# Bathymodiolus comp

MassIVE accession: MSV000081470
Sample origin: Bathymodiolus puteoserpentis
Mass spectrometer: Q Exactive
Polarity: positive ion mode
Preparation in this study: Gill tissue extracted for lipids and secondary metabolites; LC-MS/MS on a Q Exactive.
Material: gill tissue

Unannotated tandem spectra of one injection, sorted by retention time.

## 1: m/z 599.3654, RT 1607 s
Peak         m/z          int
1            59.050       8
2            105.070      4
3            161.096      4
4            165.091      3
5            175.148      6
6            193.122      5
7            207.139      4
8            217.195      5
9            241.195      3
10           259.206      9
11           277.216      27
12           278.220      5
13           326.136      4
14           327.131      14
15           343.143      13
16           344.145      31
17           345.141      100
18           346.145      8

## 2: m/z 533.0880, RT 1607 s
Peak         m/z          int
1            104.108      25
2            259.206      16
3            277.217      42
4            295.211      31
5            296.214      45
6            297.210      25
7            313.223      63
8            314.224      87
9            315.221      42
10           331.234      18
11           332.235      38
12           333.232      19
13           343.143      100
14           344.145      43
15           345.142      100
16           346.147      24
17           453.255      26
18           473.265      19

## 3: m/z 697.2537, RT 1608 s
Peak         m/z          int
1            67.014       17
2            93.070       4
3            259.206      11
4            277.216      36
5            278.219      4
6            317.146      5
7            317.178      26
8            323.136      9
9            325.131      5
10           327.132      4
11           333.151      30
12           334.156      9
13           335.190      19
14           341.146      100
15           342.150      18
16           343.143      84
17           344.146      19
18           345.142      53

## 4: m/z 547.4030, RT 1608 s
Peak         m/z          int
1            104.107      5
2            184.073      54
3            293.178      23
4            311.189      100
5            312.192      7
6            329.200      23

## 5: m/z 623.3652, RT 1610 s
Peak         m/z          int
1            193.122      4
2            207.138      4
3            217.022      3
4            217.196      3
5            241.196      3
6            259.206      9
7            277.216      23
8            278.221      4
9            323.197      6
10           326.135      4
11           327.130      12
12           343.144      14
13           344.145      26
14           345.141      100
15           346.144      10

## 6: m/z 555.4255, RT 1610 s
Peak         m/z          int
1            301.201      25
2            302.202      3
3            313.222      5
4            319.212      100
5            320.214      14
6            337.222      23
7            338.224      3

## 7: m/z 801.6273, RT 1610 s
Peak         m/z          int
1            190.107      4
2            293.178      20
3            311.189      100
4            312.193      6
5            329.199      24

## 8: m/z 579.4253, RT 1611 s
Peak         m/z          int
1            301.201      27
2            302.203      3
3            311.189      3
4            319.212      100
5            320.214      12
6            337.222      21

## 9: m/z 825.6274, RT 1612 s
Peak         m/z          int
1            311.191      3
2            315.130      4
3            317.145      19
4            317.178      100
5            318.183      9
6            335.155      9
7            335.190      77
8            336.195      7

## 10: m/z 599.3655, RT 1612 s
Peak         m/z          int
1            59.050       4
2            93.070       4
3            105.070      3
4            161.097      3
5            175.148      7
6            179.107      3
7            193.123      4
8            241.195      4
9            259.206      9
10           277.216      28
11           278.220      6
12           323.196      4
13           326.135      5
14           327.131      13
15           343.144      15
16           344.145      28
17           345.141      100
18           346.146      7

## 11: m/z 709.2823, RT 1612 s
Peak         m/z          int
1            66.921       16
2            217.196      7
3            259.206      11
4            277.216      32
5            278.220      10
6            319.143      12
7            323.197      8
8            325.132      9
9            327.132      12
10           341.149      17
11           342.148      10
12           343.143      100
13           344.145      40
14           345.141      83
15           346.145      17
16           347.145      9
17           663.282      7
18           709.280      23

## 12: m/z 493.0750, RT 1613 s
Peak         m/z          int
1            67.056       9
2            217.195      8
3            235.205      12
4            257.038      8
5            315.130      18
6            317.147      62
7            318.155      11
8            319.141      24
9            320.146      14
10           320.332      7
11           321.141      36
12           322.145      6
13           333.142      7
14           335.156      30
15           337.156      11
16           339.151      14
17           413.324      100
18           493.075      18

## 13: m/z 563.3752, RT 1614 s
Peak         m/z          int
1            295.211      8
2            307.135      19
3            308.139      4
4            309.151      58
5            310.154      4
6            313.222      17
7            325.143      4
8            326.166      3
9            327.162      100
10           328.165      8
11           331.233      6
12           563.377      30

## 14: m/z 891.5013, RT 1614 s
Peak         m/z          int
1            217.195      2
2            315.130      12
3            316.134      3
4            317.127      7
5            317.147      5
6            318.125      4
7            319.138      6
8            320.146      3
9            321.141      6
10           335.161      2
11           337.153      3
12           339.153      2
13           636.292      3
14           637.279      10
15           638.281      2
16           654.294      4
17           655.290      9
18           891.509      100

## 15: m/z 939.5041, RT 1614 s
Peak         m/z          int
1            275.202      14
2            277.217      28
3            299.196      37
4            323.134      18
5            339.129      34
6            341.148      100
7            342.152      23
8            343.143      98
9            344.145      41
10           345.141      82
11           648.723      14
12           649.226      16
13           649.725      26
14           650.221      21
15           661.282      15
16           684.284      15
17           685.280      34
18           939.508      96

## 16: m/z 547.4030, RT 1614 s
Peak         m/z          int
1            184.073      14
2            293.178      24
3            311.189      100
4            312.193      7
5            329.200      21

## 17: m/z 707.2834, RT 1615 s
Peak         m/z          int
1            175.149      9
2            241.196      7
3            259.206      17
4            275.201      8
5            277.217      49
6            317.146      10
7            323.133      15
8            325.131      13
9            327.131      9
10           339.127      16
11           341.147      100
12           342.151      21
13           343.144      86
14           344.144      29
15           345.141      87
16           489.081      8
17           661.281      10
18           707.278      30

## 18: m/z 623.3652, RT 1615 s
Peak         m/z          int
1            163.148      3
2            175.111      4
3            175.148      6
4            193.122      5
5            207.138      4
6            217.195      3
7            241.195      4
8            259.206      8
9            277.216      22
10           278.220      5
11           311.190      8
12           323.196      11
13           326.135      3
14           327.130      13
15           343.144      12
16           344.145      24
17           345.141      100
18           346.145      9

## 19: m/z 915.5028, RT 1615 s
Peak         m/z          int
1            259.205      6
2            275.201      10
3            277.216      17
4            317.145      5
5            323.136      10
6            325.133      6
7            327.130      7
8            339.129      17
9            341.149      49
10           342.154      11
11           343.144      39
12           344.144      19
13           345.141      38
14           660.283      9
15           661.280      26
16           662.281      5
17           679.287      7
18           915.507      100

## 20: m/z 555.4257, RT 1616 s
Peak         m/z          int
1            301.200      25
2            302.203      4
3            313.222      5
4            319.212      100
5            320.214      14
6            337.222      23
7            338.225      4

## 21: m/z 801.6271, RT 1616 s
Peak         m/z          int
1            293.178      24
2            311.189      100
3            312.193      6
4            329.200      24

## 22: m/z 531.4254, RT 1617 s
Peak         m/z          int
1            277.197      8
2            295.212      57
3            296.214      7
4            313.222      100
5            314.225      11
6            331.233      33
7            332.236      4
8            345.141      3

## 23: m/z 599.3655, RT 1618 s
Peak         m/z          int
1            59.050       5
2            81.070       3
3            175.112      4
4            175.148      5
5            193.123      3
6            207.139      4
7            217.022      4
8            217.195      3
9            259.206      9
10           277.216      27
11           278.219      6
12           323.197      4
13           326.134      4
14           327.130      13
15           343.144      15
16           344.145      29
17           345.141      100
18           346.144      10

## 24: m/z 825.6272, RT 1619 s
Peak         m/z          int
1            315.130      10
2            317.145      41
3            317.179      100
4            318.149      4
5            318.182      7
6            335.155      20
7            335.190      75
8            336.194      5

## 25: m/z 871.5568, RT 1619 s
Peak         m/z          int
1            299.196      100
2            300.199      20
3            341.145      4
4            871.561      21

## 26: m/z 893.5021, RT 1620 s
Peak         m/z          int
1            251.201      3
2            299.196      35
3            315.132      5
4            317.123      13
5            318.126      5
6            319.129      10
7            320.143      4
8            321.141      12
9            323.196      57
10           324.200      3
11           335.140      3
12           337.143      4
13           339.153      4
14           638.283      8
15           639.279      10
16           656.290      6
17           657.287      9
18           893.504      100

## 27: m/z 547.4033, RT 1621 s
Peak         m/z          int
1            184.073      19
2            293.178      23
3            311.189      100
4            312.193      6
5            329.200      21

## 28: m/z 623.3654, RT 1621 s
Peak         m/z          int
1            104.107      10
2            121.101      4
3            175.112      4
4            175.149      5
5            193.123      5
6            241.195      5
7            259.206      10
8            277.217      25
9            278.220      7
10           293.179      4
11           311.189      20
12           323.197      12
13           327.131      14
14           329.201      4
15           343.145      12
16           344.145      24
17           345.141      100
18           346.144      11

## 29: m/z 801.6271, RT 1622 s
Peak         m/z          int
1            293.178      22
2            311.189      100
3            312.193      6
4            329.200      21

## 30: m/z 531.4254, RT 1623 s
Peak         m/z          int
1            277.198      9
2            295.212      58
3            296.214      6
4            313.222      100
5            314.225      13
6            331.233      33
7            332.235      4

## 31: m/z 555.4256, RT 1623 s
Peak         m/z          int
1            299.196      5
2            300.199      4
3            301.201      25
4            313.223      5
5            319.212      100
6            320.214      14
7            337.222      23
8            338.224      4

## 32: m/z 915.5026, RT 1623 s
Peak         m/z          int
1            259.206      7
2            275.200      13
3            277.216      18
4            315.130      6
5            323.137      11
6            325.131      8
7            327.131      6
8            339.128      22
9            341.148      53
10           342.152      13
11           343.144      47
12           344.144      20
13           345.141      42
14           660.284      10
15           661.280      26
16           662.286      6
17           679.288      9
18           915.507      100

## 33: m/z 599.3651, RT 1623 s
Peak         m/z          int
1            59.050       10
2            69.070       4
3            163.148      5
4            175.148      7
5            207.138      4
6            259.205      9
7            277.217      29
8            278.219      6
9            323.196      8
10           327.131      14
11           343.144      16
12           344.145      32
13           345.141      100
14           346.145      6

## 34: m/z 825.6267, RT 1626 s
Peak         m/z          int
1            104.107      3
2            217.196      5
3            235.206      5
4            315.130      17
5            317.145      65
6            317.180      100
7            318.149      5
8            318.183      7
9            335.155      31
10           335.190      82
11           336.194      8

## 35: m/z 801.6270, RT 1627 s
Peak         m/z          int
1            293.178      24
2            311.189      100
3            312.193      7
4            329.200      21

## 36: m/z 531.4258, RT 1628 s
Peak         m/z          int
1            277.199      8
2            295.212      56
3            296.214      7
4            313.222      100
5            314.224      11
6            331.233      38
7            332.235      5

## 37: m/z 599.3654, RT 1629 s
Peak         m/z          int
1            59.050       10
2            104.107      4
3            147.081      4
4            161.097      6
5            193.123      5
6            207.138      5
7            217.196      5
8            259.206      8
9            277.216      25
10           278.220      6
11           321.142      5
12           323.195      11
13           326.134      4
14           327.130      15
15           343.143      13
16           344.145      29
17           345.141      100
18           346.146      7

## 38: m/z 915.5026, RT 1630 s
Peak         m/z          int
1            104.107      6
2            259.207      8
3            275.200      11
4            277.216      20
5            323.134      10
6            325.132      7
7            327.133      7
8            339.129      23
9            341.148      50
10           342.154      13
11           343.144      48
12           344.146      17
13           345.141      41
14           660.287      7
15           661.279      28
16           662.283      4
17           679.294      8
18           915.505      100

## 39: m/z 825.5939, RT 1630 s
Peak         m/z          int
1            104.108      14
2            217.195      9
3            235.206      4
4            315.130      21
5            317.145      83
6            317.180      100
7            318.150      4
8            318.184      8
9            335.155      39
10           335.190      84
11           336.195      7

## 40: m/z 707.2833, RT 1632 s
Peak         m/z          int
1            104.107      19
2            146.982      6
3            241.195      7
4            259.206      19
5            275.200      7
6            277.216      38
7            317.147      18
8            323.136      8
9            325.134      12
10           327.132      12
11           339.131      15
12           341.146      100
13           342.148      19
14           343.143      79
15           344.145      32
16           345.141      78
17           489.080      18
18           707.274      25

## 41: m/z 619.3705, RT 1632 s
Peak         m/z          int
1            69.070       4
2            89.060       4
3            104.107      23
4            175.148      5
5            259.206      5
6            277.217      20
7            311.190      5
8            323.134      12
9            341.145      100
10           342.148      7
11           559.281      6

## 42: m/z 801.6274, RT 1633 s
Peak         m/z          int
1            293.178      25
2            311.189      100
3            312.193      5
4            329.200      17

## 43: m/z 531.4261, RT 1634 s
Peak         m/z          int
1            86.097       4
2            277.199      8
3            295.212      56
4            296.214      7
5            313.222      100
6            314.225      11
7            331.233      39
8            332.235      4

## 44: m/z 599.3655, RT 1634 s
Peak         m/z          int
1            59.050       15
2            67.069       7
3            67.073       5
4            93.070       3
5            101.060      7
6            119.086      3
7            175.148      4
8            193.123      6
9            259.205      11
10           277.217      26
11           278.220      8
12           323.196      9
13           327.130      14
14           343.143      13
15           344.145      31
16           345.141      100
17           345.184      4
18           346.144      7

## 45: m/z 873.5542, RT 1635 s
Peak         m/z          int
1            104.108      4
2            299.196      100
3            300.199      22
4            301.204      3
5            873.557      10

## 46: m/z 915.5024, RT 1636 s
Peak         m/z          int
1            104.108      11
2            259.206      5
3            275.200      11
4            277.216      15
5            323.134      11
6            325.131      4
7            339.128      23
8            340.134      8
9            341.148      60
10           342.148      12
11           343.144      49
12           344.146      21
13           345.142      46
14           660.285      10
15           661.284      31
16           662.279      4
17           679.283      10
18           915.506      100

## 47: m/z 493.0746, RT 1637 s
Peak         m/z          int
1            104.108      6
2            184.073      6
3            217.195      11
4            235.206      12
5            251.201      6
6            315.130      18
7            317.147      45
8            318.150      5
9            319.141      17
10           320.145      7
11           321.141      21
12           333.140      7
13           335.157      29
14           337.154      9
15           339.153      10
16           413.324      100
17           414.328      6
18           493.077      23

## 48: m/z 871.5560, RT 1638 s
Peak         m/z          int
1            104.107      4
2            299.196      100
3            300.199      21
4            301.203      3
5            871.553      10

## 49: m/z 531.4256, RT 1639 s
Peak         m/z          int
1            86.097       4
2            277.199      8
3            295.212      58
4            296.214      7
5            313.222      100
6            314.225      12
7            331.233      42
8            332.235      5

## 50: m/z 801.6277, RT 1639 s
Peak         m/z          int
1            293.178      25
2            311.189      100
3            312.193      7
4            329.200      18

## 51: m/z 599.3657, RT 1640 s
Peak         m/z          int
1            59.050       19
2            81.071       4
3            104.107      5
4            117.091      5
5            175.148      6
6            193.123      6
7            217.195      5
8            259.206      10
9            277.216      26
10           278.220      5
11           323.196      8
12           327.132      11
13           343.142      16
14           344.145      25
15           345.141      100
16           346.144      5

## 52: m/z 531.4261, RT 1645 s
Peak         m/z          int
1            86.097       4
2            104.107      4
3            277.198      9
4            295.212      58
5            296.214      6
6            313.222      100
7            314.225      11
8            331.233      43
9            332.235      5
10           375.187      13
11           473.264      4

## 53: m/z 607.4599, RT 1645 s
Peak         m/z          int
1            69.070       3
2            104.107      4
3            111.117      4
4            293.177      3
5            297.210      17
6            311.190      17
7            315.221      5
8            353.236      100
9            354.240      10
10           371.246      11
11           607.462      5

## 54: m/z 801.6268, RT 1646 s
Peak         m/z          int
1            293.178      24
2            311.189      100
3            312.192      6
4            329.199      17

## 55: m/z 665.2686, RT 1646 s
Peak         m/z          int
1            59.050       5
2            86.097       3
3            90.977       13
4            104.107      4
5            148.014      4
6            272.982      6
7            274.980      6
8            299.195      21
9            300.201      5
10           327.161      13
11           337.271      100
12           338.275      18
13           348.992      5
14           350.987      47
15           574.715      4
16           585.330      4
17           633.294      15

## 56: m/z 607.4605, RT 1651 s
Peak         m/z          int
1            104.107      3
2            293.178      4
3            297.210      16
4            311.190      13
5            315.221      4
6            335.226      3
7            353.236      100
8            354.239      8
9            371.247      10
10           607.459      5

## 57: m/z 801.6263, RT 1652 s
Peak         m/z          int
1            104.107      16
2            293.178      27
3            311.189      100
4            312.194      6
5            329.200      20

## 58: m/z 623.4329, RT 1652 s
Peak         m/z          int
1            104.107      8
2            184.073      3
3            309.203      14
4            311.190      9
5            313.182      7
6            321.085      3
7            327.162      6
8            337.272      9
9            345.141      8
10           367.192      7
11           369.208      100
12           370.212      9
13           623.432      8

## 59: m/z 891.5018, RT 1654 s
Peak         m/z          int
1            104.107      8
2            235.206      2
3            251.201      2
4            315.130      12
5            317.125      6
6            317.147      2
7            318.128      2
8            319.129      7
9            321.143      6
10           406.293      1
11           546.768      2
12           547.763      2
13           636.289      6
14           637.281      15
15           638.285      2
16           654.297      3
17           655.289      14
18           891.505      100

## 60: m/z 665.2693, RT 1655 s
Peak         m/z          int
1            90.977       4
2            97.102       3
3            104.108      4
4            148.013      6
5            272.982      3
6            274.980      7
7            295.019      3
8            299.195      17
9            309.151      4
10           327.161      13
11           337.271      100
12           338.274      15
13           350.988      50
14           491.228      4
15           551.361      4
16           563.349      3
17           585.334      4
18           633.294      7
